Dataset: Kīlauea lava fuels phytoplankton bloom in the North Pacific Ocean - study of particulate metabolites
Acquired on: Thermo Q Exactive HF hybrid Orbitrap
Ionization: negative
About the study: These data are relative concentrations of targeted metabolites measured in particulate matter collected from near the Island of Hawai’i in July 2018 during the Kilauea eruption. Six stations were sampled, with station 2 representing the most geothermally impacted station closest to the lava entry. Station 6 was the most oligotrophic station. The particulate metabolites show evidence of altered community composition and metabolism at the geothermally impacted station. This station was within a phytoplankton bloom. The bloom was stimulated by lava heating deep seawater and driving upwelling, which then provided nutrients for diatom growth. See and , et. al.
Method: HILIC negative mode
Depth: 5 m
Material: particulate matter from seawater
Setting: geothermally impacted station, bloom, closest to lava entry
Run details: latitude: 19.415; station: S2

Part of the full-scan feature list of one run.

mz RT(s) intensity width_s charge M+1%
244.065 3 1.1e5 4 - -
142.004 3 8.3e4 5 - -
748.747 3 6.7e4 5 - -
208.044 4 2.4e5 5 - -
224.038 4 1.5e5 4 - -
211.282 4 1.3e5 4 - -
225.046 4 9.5e4 4 - -
98.024 5 3.8e5 4 - -
96.008 5 3.3e5 3 - -
115.039 5 3.2e5 6 - -
94.029 5 2.6e5 4 - -
165.019 5 2.5e5 12 - -
114.019 5 2.3e5 7 - -
101.023 5 2.1e5 10 - -
115.003 5 2.0e5 11 - -
99.008 5 2.0e5 5 - -
198.023 5 1.7e5 4 - -
125.023 5 1.3e5 4 - -
113.023 5 1.2e5 5 - -
111.044 5 1.1e5 6 - -
122.024 5 1.1e5 8 - -
164.083 5 1.0e5 6 - -
94.913 5 9.2e4 6 - -
165.040 5 8.4e4 6 - -
146.024 5 8.0e4 6 - -
141.019 5 6.3e4 6 - -
91.980 5 5.8e4 4 - -
148.112 7 1.4e5 11 - -
117.018 8 2.6e5 24 - -
112.985 8 1.1e5 24 - -
61.017 9 2.0e5 9 - -
256.846 9 1.4e5 7 - -
196.885 9 1.3e5 6 - -
278.770 9 1.1e5 4 - -
292.837 10 3.2e5 5 - -
372.809 10 1.7e5 5 - -
121.028 10 1.7e5 13 - -
244.020 10 1.5e5 7 - -
61.007 10 1.0e5 14 - -
138.910 10 1.0e5 8 - -
228.070 11 3.1e5 39 - -
328.017 11 2.2e5 13 - -
61.027 11 1.7e5 16 - -
283.638 11 1.1e5 524 - -
102.055 11 1.1e5 6 - -
211.282 11 9.9e4 49 - -
112.998 12 3.3e5 31 - -
60.869 12 3.3e5 9 - -
227.799 12 1.6e5 13 - -
60.975 12 1.3e5 14 - -
256.236 13 2.9e5 131 - -
92.049 13 2.7e5 19 - -
129.055 13 6.0e4 7 - -
214.080 14 3.8e5 17 - -
107.035 14 2.8e5 6 - -
192.911 14 2.5e5 19 - -
196.903 14 2.1e5 18 - -
227.201 14 1.5e5 20 - -
280.265 15 1.3e5 22 - -
172.007 15 8.9e4 17 - -
185.010 15 8.0e4 8 - -
61.017 18 2.8e5 6 - -
60.947 18 2.0e5 24 - -
169.833 18 1.9e5 26 - -
167.836 18 1.8e5 14 - -
171.831 18 9.0e4 34 - -
61.003 19 2.1e5 11 - -
61.036 19 1.6e5 18 - -
273.883 19 1.2e5 19 - -
235.954 19 8.9e4 6 - -
143.915 19 7.0e4 8 - -
61.008 20 1.2e5 16 - -
227.794 20 1.2e5 12 - -
60.978 20 9.7e4 16 - -
134.864 21 1.2e5 19 - -
250.145 21 1.0e5 36 - -
148.112 21 7.2e4 14 - -
244.021 21 6.9e4 7 - -
61.027 23 1.7e5 23 - -
206.046 23 1.0e5 11 - -
101.023 24 7.7e4 12 - -
61.009 25 1.2e5 28 - -
308.049 25 8.8e4 8 - -
79.956 25 8.8e4 25 - -
60.869 26 3.4e5 13 - -
117.091 27 8.3e4 19 - -
346.872 27 8.1e4 9 - -
227.057 27 7.9e4 16 - -
132.867 28 1.9e5 35 - -
118.932 28 6.7e4 6 - -
265.148 29 9.3e4 23 - -
129.055 29 7.7e4 12 - -
176.895 30 9.5e4 26 - -
164.035 30 8.4e4 75 - -
281.249 30 7.0e4 8 - -
60.974 31 1.1e5 23 - -
268.071 31 7.9e4 19 - -
60.957 32 1.9e5 22 - -
60.973 32 1.2e5 17 - -
256.086 33 1.1e5 26 - -
61.027 34 2.1e5 42 - -
107.035 34 1.6e5 7 - -
237.871 35 6.4e4 11 - -
214.080 36 3.3e5 15 - -
292.892 37 9.9e4 10 - -
194.940 37 7.9e4 18 - -
96.976 38 3.2e5 41 - -
103.039 38 2.4e5 51 - -
102.055 38 1.0e5 12 - -
84.008 41 9.8e4 18 - -
79.956 41 8.6e4 6 - -
227.783 42 1.3e5 12 - -
138.019 43 1.2e5 40 - -
238.870 43 7.1e4 14 - -
60.967 44 1.3e5 36 - -
72.992 44 1.1e5 23 - -
240.871 45 1.1e5 83 - -
246.057 46 1.2e5 54 - -
212.132 47 6.4e4 11 - -
214.080 48 3.4e5 95 - -
227.779 49 1.3e5 10 - -
61.011 49 1.0e5 17 - -
64.000 49 8.4e4 11 - -
338.910 49 6.5e4 9 - -
428.837 50 7.1e4 11 - -
280.265 51 1.1e5 50 - -
157.012 51 7.7e4 13 - -
212.017 51 7.2e4 10 - -
60.869 52 3.6e5 13 - -
82.040 52 1.2e5 10 - -
238.109 53 9.7e4 32 - -
168.049 54 2.5e5 175 - -
268.071 54 1.2e5 57 - -
84.008 55 1.2e5 9 - -
98.024 55 9.5e4 43 - -
227.775 55 1.2e5 13 - -
233.154 55 9.6e4 31 - -
273.884 55 8.2e4 14 - -
87.008 57 7.4e4 4 - -
213.074 58 3.1e5 6 - -
256.086 58 9.4e4 15 - -
235.954 59 1.1e5 50 - -
61.017 60 2.1e5 14 - -
227.771 60 1.5e5 16 - -
281.249 60 9.5e4 8 - -
86.024 60 7.3e4 11 - -
238.870 60 7.1e4 10 - -
265.148 62 8.7e4 18 - -
348.870 62 8.1e4 42 - -
227.057 63 8.3e4 9 - -
171.831 63 7.0e4 15 - -
61.002 64 3.4e5 7 - -
235.121 64 1.5e5 33 - -
311.169 64 1.1e5 25 - -
96.969 64 8.6e4 19 - -
212.873 64 6.4e4 5 - -
79.956 65 1.1e5 13 - -
292.892 65 9.4e4 46 - -
61.011 65 8.4e4 6 - -
61.004 66 7.8e4 8 - -
124.990 67 6.3e4 11 - -
206.046 68 1.1e5 40 - -
60.869 70 3.1e5 12 - -
562.874 70 9.6e4 31 - -
273.884 72 5.7e4 11 - -
208.934 73 2.3e5 69 - -
325.185 73 7.5e4 14 - -
156.943 73 7.3e4 18 - -
87.008 74 9.8e4 11 - -
234.872 74 7.7e4 12 - -
480.349 74 5.3e4 7 - -
83.024 75 3.2e5 4 - -
107.035 75 2.2e5 5 - -
109.040 75 2.2e5 5 - -
61.008 75 1.6e5 6 - -
366.036 75 1.1e5 52 - -
61.008 75 1.1e5 18 - -
60.978 76 9.4e4 27 - -
196.064 76 5.5e4 10 - -
377.143 77 1.3e5 59 - -
96.984 77 1.0e5 55 - -
211.282 77 5.2e4 16 - -
210.932 78 1.2e5 75 - -
86.024 79 9.1e4 7 - -
115.039 79 6.8e4 16 - -
355.098 79 6.3e4 8 - -
148.112 80 8.0e4 21 - -
286.913 80 7.7e4 21 - -
227.766 81 1.3e5 29 - -
155.946 81 1.1e5 62 - -
60.869 82 2.8e5 6 - -
138.019 82 1.0e5 37 - -
411.090 82 7.1e4 11 - -
194.940 83 1.1e5 41 - -
206.046 83 9.0e4 22 - -
426.839 83 6.7e4 11 - -
171.831 83 5.3e4 9 - -
84.008 84 7.8e4 20 - -
117.018 84 6.0e4 5 - -
348.870 85 8.4e4 18 - -
